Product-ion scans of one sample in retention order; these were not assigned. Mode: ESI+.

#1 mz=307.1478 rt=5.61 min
153.024 100
85.044 89
138.061 89
305.168 85
125.097 83
152.085 77
204.041 75
285.129 75
221.098 74
298.141 74
123.086 69
141.004 69
149.025 69
289.210 66
189.038 63
204.980 62
207.135 62
288.165 57
99.973 55
138.128 52
236.100 52
279.204 52
305.132 52
305.246 52
284.004 51
289.972 51
147.078 48
295.133 46
305.209 46

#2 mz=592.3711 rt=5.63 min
589.333 100
590.408 95
190.115 78
590.371 76
178.083 73
400.920 73
437.207 73
185.085 70
568.817 70
361.892 69
431.677 69
521.702 69
571.331 69
349.204 68
473.517 68
165.055 65
543.380 65
206.122 64
429.232 62
195.062 59
402.253 59
530.352 59
331.235 58
441.148 58
577.389 58
275.165 57
457.224 57
171.098 55
307.176 55
333.201 55
367.182 55
309.174 54
308.070 53
484.591 53
557.332 53
339.146 51

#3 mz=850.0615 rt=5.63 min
808.006 100
807.969 78
850.073 62
295.160 55
267.160 51
805.676 50
163.143 48
846.408 46
848.210 46
622.747 44
811.534 44
659.283 43
437.198 42
507.292 42
504.279 41
603.269 39
834.965 39
733.406 39
848.517 39
461.288 38
725.177 38
389.113 37
609.351 37
707.354 37
620.316 36
319.147 35
405.304 35
845.378 35
521.247 34
637.798 33
692.511 33
714.003 33
820.335 33
218.792 32
429.273 32
637.486 32

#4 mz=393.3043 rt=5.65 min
149.022 100
391.243 64
184.147 41
221.089 36
370.672 36
150.032 36
213.083 35
209.116 33
368.693 32
109.033 31
200.103 31
359.259 30
377.266 28
290.243 28
127.108 27
156.083 27
187.994 27
315.725 27
341.304 27
167.033 26
245.223 26
279.101 26
295.126 26
339.120 26
189.030 26
391.208 25
349.159 24
155.112 23
219.219 23
317.053 23
335.301 23
374.290 23
101.026 23
136.003 23
197.079 22
189.155 21

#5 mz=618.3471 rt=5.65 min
581.322 100
616.341 95
394.206 78
599.347 78
439.219 74
615.329 68
433.266 65
501.280 64
138.103 62
238.990 61
107.086 60
585.322 58
475.273 56
171.098 55
235.083 55
365.232 55
299.150 53
385.193 52
477.536 52
582.340 52
599.881 52
259.151 51
373.063 51
477.310 51
139.007 48
219.084 48
289.955 48
435.290 48
467.202 48
580.294 48
616.411 48
309.164 47
451.226 47
521.247 47
616.308 47
273.955 45

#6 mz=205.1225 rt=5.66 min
203.038 100
203.121 98
178.112 85
170.012 66
133.081 21

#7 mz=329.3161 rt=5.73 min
268.264 100
193.093 34
204.090 28
327.183 28
255.178 27
291.166 24
304.024 24
216.046 24
217.091 24
274.763 23
269.270 22
195.140 22
149.050 21
211.124 21
123.077 20
113.986 19
199.124 19
287.294 19
241.025 17
218.922 16
314.277 15
313.156 13
291.244 11
324.672 11
271.067 9

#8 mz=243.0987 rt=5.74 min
243.100 100
159.078 27
97.995 25
222.135 25
206.082 23
209.119 22
109.070 22
158.958 21
116.970 20
241.102 15
170.014 12
107.976 10
79.027 9

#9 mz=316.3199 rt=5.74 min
316.319 100
300.293 31
119.085 25
204.110 24
255.121 23
190.109 21
205.129 21
314.334 21
180.142 21
237.178 21
223.951 20
167.048 19
167.084 19
282.734 19
270.288 18
269.026 16
164.974 14
269.258 13
279.235 13
303.008 11
263.188 7
299.278 5

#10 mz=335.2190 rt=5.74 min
335.219 100
228.086 19
117.076 17
250.888 15
249.148 14
274.192 14
294.941 14
301.085 13
221.116 12
114.044 12
227.059 12
333.240 12
274.113 12
219.146 11
171.031 11
209.113 11
333.161 10
251.159 10
332.740 10
333.195 10
311.124 10
177.123 9
319.190 9
225.141 7
206.854 6

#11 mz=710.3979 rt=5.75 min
701.275 100
591.236 97
659.355 94
710.404 92
639.282 89
163.113 87
207.135 87
318.298 86
455.043 84
247.060 79
327.151 79
437.201 79
200.151 78
327.198 78
383.157 78
421.233 78
267.116 75
700.216 75
385.216 73
441.295 73
596.333 73
231.968 71
319.130 71
133.104 70
603.294 70
708.261 70
347.173 68
703.354 68
470.832 67
491.335 67
532.335 67
199.113 63
207.098 63
336.830 63
441.266 63
473.734 63

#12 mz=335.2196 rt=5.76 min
335.219 100
333.196 26
283.119 23
333.162 22
199.057 17
113.091 16
287.338 15
308.909 15
143.087 14
221.116 14
276.762 14
285.314 12
149.098 12
201.867 12
300.874 11
291.323 11
211.075 10
331.935 10
250.078 10
319.219 9
332.210 9
333.321 8
190.879 7
145.163 7
219.131 6
331.391 6

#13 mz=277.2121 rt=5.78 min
243.118 100
275.158 100
133.067 93
224.142 93
199.141 91
254.203 91
205.092 80
257.249 80
277.216 80
166.999 68
181.116 68
240.830 68
253.021 34

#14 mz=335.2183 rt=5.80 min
335.220 100
333.198 62
333.165 33
149.064 27
183.071 26
275.202 22
278.118 22
237.144 21
143.828 21
158.938 20
262.146 19
263.082 19
277.193 18
145.099 17
165.094 17
286.236 17
321.923 17
123.040 16
194.956 16
251.216 16
317.198 16
199.108 15
333.252 14
273.191 14
255.210 13
319.197 13
277.170 12
293.170 12
332.112 12
295.191 11
270.910 7

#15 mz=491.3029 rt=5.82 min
489.286 100
421.834 83
359.198 73
263.131 71
390.677 69
465.728 68
480.747 66
387.133 64
432.004 64
489.229 64
207.143 62
377.204 61
489.405 61
422.067 60
321.202 58
190.082 57
315.163 57
330.218 57
288.919 56
362.229 56
453.291 56
475.263 56
370.278 55
384.162 55
429.278 55
457.249 55
255.308 52
470.776 52
373.244 51
417.219 49
473.349 49
302.174 48
369.214 48
402.209 48
489.323 48
283.196 47

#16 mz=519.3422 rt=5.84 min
364.228 100
510.512 90
380.062 78
508.126 77
197.138 72
327.239 72
188.008 71
107.086 67
382.755 67
249.132 65
258.111 65
287.213 63
517.281 63
407.234 61
507.494 59
372.299 58
455.324 57
499.309 57
501.294 57
406.232 56
486.354 56
329.206 54
420.270 54
285.169 53
510.008 53
494.530 52
349.234 51
408.979 51
516.315 51
165.094 49
269.075 48
501.003 48
137.118 47
337.097 47
489.304 47
349.182 46

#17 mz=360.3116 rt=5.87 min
360.309 100
255.233 31
243.102 21
321.145 20
247.056 20
301.147 19
225.108 19
340.261 19
358.232 19
303.115 18
132.104 18
191.112 18
150.109 17
201.050 17
231.141 16
286.222 16
312.107 16
345.250 15
183.011 14
227.056 13
305.184 11
358.183 11
254.114 7

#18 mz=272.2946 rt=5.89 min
270.317 100
272.295 69
255.216 20
165.127 20
184.980 16
109.060 15
229.218 13
158.193 12
158.963 12
217.206 11
260.968 8

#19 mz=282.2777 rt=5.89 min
282.276 100
171.033 27
247.081 23
161.141 23
178.075 23
149.023 22
125.097 21
243.236 21
238.993 18
159.116 17
215.204 15
247.207 15
189.161 13
261.959 9
246.153 7
171.893 3

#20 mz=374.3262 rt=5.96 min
374.326 100
255.233 41
149.055 40
237.147 14
263.082 14
233.073 14
95.083 14
372.287 13
210.142 13
338.237 13
159.043 12
276.173 12
145.106 12
223.186 12
372.160 12
105.032 11
254.787 11
289.122 11
368.208 11
191.184 10
359.133 10
333.210 9
290.182 9
156.090 8
299.770 8
115.071 8
358.202 8
192.930 7
341.209 7
130.004 6
255.887 6
326.798 6
256.234 5
319.247 5
256.155 4

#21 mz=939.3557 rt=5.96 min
337.103 100
627.250 49
375.234 48
674.854 47
233.125 45
369.194 44
337.232 43
311.136 40
935.524 39
939.367 39
649.401 39
889.527 39
271.018 37
306.277 37
316.139 37
651.355 37
209.044 36
676.375 36
901.463 36
198.894 35
632.296 35
338.157 34
609.194 33
631.185 33
146.059 32
683.375 32
937.498 32
418.244 32
626.324 31
277.113 30
409.148 30
521.334 30
668.391 29
483.203 28
583.368 28
595.337 28

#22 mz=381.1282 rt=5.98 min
381.130 100
212.822 14
342.210 12
361.147 12
371.174 12
125.130 11
145.101 11
281.137 11
341.132 11
183.068 11
277.133 10
361.245 10
379.209 10
371.140 10
95.087 10
371.228 10
372.176 10
268.135 10
344.260 10
97.995 9
107.084 9
311.131 9
362.260 9
99.093 9
135.079 9
207.175 9
313.135 8
343.286 8
182.888 8
213.043 8
223.171 8
341.673 8
379.290 8
346.131 8
324.191 7
362.938 6

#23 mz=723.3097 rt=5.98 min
337.106 100
721.412 26
338.106 21
381.234 19
409.205 16
451.281 15
197.133 13
590.249 12
323.267 12
323.128 11
460.913 11
370.201 11
271.149 11
720.688 11
308.954 11
381.207 11
445.238 11
441.207 11
326.737 10
287.125 10
702.441 10
713.876 10
267.015 10
720.496 10
412.238 10
336.279 9
417.176 9
460.238 9
719.397 9
335.199 9
491.340 9
249.107 9
311.120 9
427.231 9
267.113 9
337.166 9

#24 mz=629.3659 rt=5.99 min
337.109 100
627.309 52
336.180 46
423.231 45
614.294 45
585.317 41
358.956 39
383.114 39
593.328 37
134.986 37
270.995 37
381.207 34
371.144 33
441.236 32
467.349 32
409.213 31
344.127 31
595.373 31
210.142 29
413.233 29
142.937 28
225.150 28
253.261 28
311.127 28
363.222 28
609.336 28
594.124 28
329.152 27
441.247 27
574.347 27
345.140 26
355.199 26
442.358 26
608.320 26
393.242 25
593.294 25

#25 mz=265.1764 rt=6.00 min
265.177 100
263.124 65
249.154 34
224.142 28
205.160 24
250.135 23
126.951 17
204.184 15

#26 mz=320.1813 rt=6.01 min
320.185 100
264.236 59
197.969 49
208.929 46
318.316 46
227.063 38
251.128 37
208.004 34
176.097 31
215.169 20
301.209 18

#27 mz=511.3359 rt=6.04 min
511.341 100
325.199 17
409.245 17
269.153 17
267.165 16
495.288 16
508.293 16
509.281 16
235.129 15
309.129 15
339.201 15
257.067 14
379.170 14
201.163 14
495.350 14
121.065 14
153.153 14
304.184 14
311.131 14
479.457 13
158.968 13
249.152 13
442.098 13
143.187 13
147.115 13
233.079 12
145.096 12
449.688 12
509.321 12
210.151 12
228.866 12
470.197 12
275.202 11
373.225 11
195.137 11
221.142 11

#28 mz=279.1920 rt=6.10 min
279.195 100
263.198 38
277.177 35
211.138 25
221.225 23
165.142 22
263.120 22
255.041 21
213.927 21
269.140 19
149.023 19
164.185 19
181.083 19
221.151 18
223.168 18
235.996 18
277.207 18
203.101 17
277.256 17
277.143 15
79.066 15
263.162 15
210.974 14
212.993 10

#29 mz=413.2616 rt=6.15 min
413.264 100
371.169 28
405.721 17
289.152 16
209.055 16
350.201 16
411.123 15
155.137 14
335.180 14
411.218 14
342.232 13
411.077 13
301.152 13
263.236 13
357.690 13
411.243 13
301.184 12
375.361 12
411.337 12
119.085 12
389.191 12
98.056 12
113.886 12
253.115 12
329.657 12
380.178 12
189.054 11
271.166 11
313.959 11
374.117 11
392.150 11
395.246 11
282.272 11
320.261 11
370.243 10
386.252 10

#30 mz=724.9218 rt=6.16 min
723.420 100
337.104 83
597.373 47
184.079 45
540.567 45
458.198 44
331.231 42
123.081 41
365.136 39
414.281 38
241.198 38
338.164 38
632.280 37
221.112 36
712.796 36
722.417 36
583.248 35
357.152 34
535.227 34
555.383 34
282.209 32
227.131 32
285.216 32
392.216 32
492.301 32
403.195 31
219.102 30
249.113 30
301.216 30
338.112 30
387.172 30
401.203 30
423.249 30
455.264 30
554.239 30
715.844 30

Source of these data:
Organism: Homo sapiens
Instrument: maXis
Material: skin swab
Clinical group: healthy
Method: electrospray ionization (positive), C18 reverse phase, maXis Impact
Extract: ethanol-water (1:1)
Study: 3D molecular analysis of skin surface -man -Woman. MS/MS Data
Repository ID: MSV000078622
